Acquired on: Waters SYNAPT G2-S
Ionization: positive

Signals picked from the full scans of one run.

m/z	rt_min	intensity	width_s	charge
171.147	17.63	3.3e2	33	-
539.164	17.63	3.3e2	8	-
174.088	17.63	2.1e2	18	-
363.367	17.65	3.6e2	22	-
209.171	17.65	3.5e2	13	-
162.898	17.65	2.6e2	42	-
727.221	17.65	2.4e2	10	-
634.110	17.65	2.3e2	10	-
635.106	17.65	1.9e2	13	-
429.084	17.67	4.3e2	23	-
502.496	17.67	2.7e2	8	-
374.374	17.69	2.2e2	14	-
591.380	17.70	2.5e2	14	-
528.500	17.70	2.1e2	8	-
780.150	17.74	5.8e2	8	-
312.359	17.77	3.7e2	10	-
321.127	17.77	2.4e2	11	-
326.964	17.78	3.1e2	22	-
280.094	17.78	2.3e2	25	-
343.071	17.80	2.1e2	12	-
725.223	17.82	4.5e2	13	-
326.960	17.85	3.1e2	12	-
402.095	17.85	2.9e2	11	-
788.884	17.85	2.7e2	18	-
204.982	17.85	2.1e2	18	-
332.351	17.85	2.1e2	17	-
783.133	17.87	3.5e2	7	-
473.448	17.87	2.0e2	14	-
763.216	17.89	4.1e2	4	-
212.235	17.89	3.9e2	48	-
112.110	17.89	2.0e2	19	-
571.595	17.90	3.9e2	14	-
342.013	17.90	2.7e2	56	-
559.087	17.90	2.4e2	5	-
430.085	17.90	2.3e2	8	-
297.042	17.90	2.2e2	47	-
633.095	17.92	3.4e2	9	-
348.323	17.94	3.1e2	33	-
519.132	17.94	3.0e2	30	-
129.101	17.94	2.1e2	38	-
782.147	17.95	6.5e2	10	-
374.374	17.95	2.3e2	11	-
520.132	17.95	2.2e2	16	-
635.406	17.95	1.9e2	20	-
504.103	17.97	2.4e2	53	-
639.269	17.97	2.4e2	8	-
489.049	17.97	2.1e2	25	-
552.626	17.99	3.6e2	11	-
114.892	18.01	5.7e2	58	-
503.101	18.01	4.2e2	52	-
365.152	18.01	3.4e2	63	-
591.381	18.01	2.1e2	7	-
523.593	18.01	2.0e2	11	-
101.007	18.01	2.0e2	10	-
144.926	18.01	2.0e2	28	-
143.036	18.03	4.1e2	7	-
394.437	18.05	3.7e2	14	-
785.220	18.05	3.2e2	20	-
475.465	18.05	2.2e2	21	-
502.489	18.05	2.2e2	9	-
146.164	18.05	2.0e2	22	-
165.112	18.05	1.9e2	23	-
783.145	18.07	6.3e2	4	-
539.159	18.07	2.6e2	15	-
659.472	18.07	2.4e2	11	-
326.964	18.09	3.0e2	6	-
557.087	18.09	2.9e2	42	-
417.027	18.09	2.6e2	13	-
403.408	18.09	2.3e2	32	-
767.477	18.09	2.2e2	10	-
531.524	18.09	2.0e2	25	-
343.988	18.09	1.9e2	35	-
335.337	18.10	3.8e2	35	-
306.304	18.10	3.6e2	25	-
634.098	18.10	3.4e2	11	1
505.099	18.12	2.5e2	28	-
269.018	18.12	2.4e2	6	-
679.431	18.12	2.3e2	8	-
129.137	18.12	2.1e2	26	-
269.300	18.14	6.3e2	53	-
503.096	18.14	3.7e2	15	-
321.126	18.14	3.4e2	12	-
266.997	18.14	3.4e2	17	-
429.234	18.14	2.1e2	15	-
242.281	18.16	3.1e2	6	-
357.060	18.16	2.5e2	10	-
472.445	18.17	4.0e2	31	-
284.992	18.17	2.9e2	8	-
552.630	18.17	2.5e2	6	-
209.170	18.17	2.0e2	8	-
341.014	18.19	5.8e2	38	-
725.222	18.19	4.5e2	10	1
474.460	18.19	4.2e2	16	-
268.976	18.19	2.3e2	11	-
635.404	18.19	2.0e2	11	-
788.226	18.19	1.9e2	11	-
164.969	18.21	2.8e2	46	-
500.476	18.21	2.8e2	40	-
327.377	18.21	2.7e2	11	-
539.155	18.22	3.6e2	9	-
